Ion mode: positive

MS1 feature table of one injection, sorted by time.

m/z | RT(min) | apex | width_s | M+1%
524.302 | 3.86 | 1.8e4 | 1 | -
667.401 | 3.86 | 1.7e4 | 2 | 125
505.556 | 3.86 | 1.6e4 | 3 | -
691.403 | 3.86 | 1.6e4 | 2 | 98
690.050 | 3.86 | 1.5e4 | 2 | -
538.810 | 3.86 | 8.3e3 | 3 | -
687.741 | 3.87 | 7.4e4 | 2 | 19
519.823 | 3.87 | 4.8e4 | 2 | -
534.566 | 3.87 | 3.5e4 | 2 | 53
536.054 | 3.87 | 3.1e4 | 1 | -
689.387 | 3.87 | 2.9e4 | 3 | 93
515.566 | 3.87 | 1.5e4 | 2 | -
501.056 | 3.87 | 1.2e4 | 2 | -
255.942 | 3.87 | 1.1e4 | 11 | -
500.805 | 3.87 | 9.7e3 | 1 | -
515.789 | 3.87 | 8.2e3 | 2 | -
529.816 | 3.87 | 4.5e4 | 2 | -
521.551 | 3.87 | 3.6e4 | 3 | 47
545.820 | 3.87 | 3.5e4 | 1 | -
521.799 | 3.87 | 2.7e4 | 2 | -
700.440 | 3.87 | 2.0e4 | 2 | -
695.408 | 3.87 | 1.9e4 | 2 | -
523.052 | 3.87 | 1.3e4 | 2 | -
695.761 | 3.87 | 1.2e4 | 2 | -
521.299 | 3.87 | 1.1e4 | 3 | -
707.737 | 3.87 | 1.1e4 | 2 | -
706.079 | 3.87 | 1.1e4 | 2 | 152
524.836 | 3.88 | 1.1e5 | 2 | -
524.583 | 3.88 | 1.0e5 | 2 | 57
525.820 | 3.88 | 7.8e4 | 2 | 70
526.070 | 3.88 | 7.8e4 | 2 | 41
702.410 | 3.88 | 6.9e4 | 2 | 102
530.825 | 3.88 | 5.9e4 | 2 | -
529.591 | 3.88 | 5.6e4 | 2 | -
693.429 | 3.88 | 4.3e4 | 2 | 129
516.314 | 3.88 | 4.1e4 | 2 | -
545.573 | 3.88 | 3.6e4 | 2 | 52
532.552 | 3.88 | 3.4e4 | 2 | 52
546.810 | 3.88 | 3.2e4 | 1 | -
531.052 | 3.88 | 3.0e4 | 2 | -
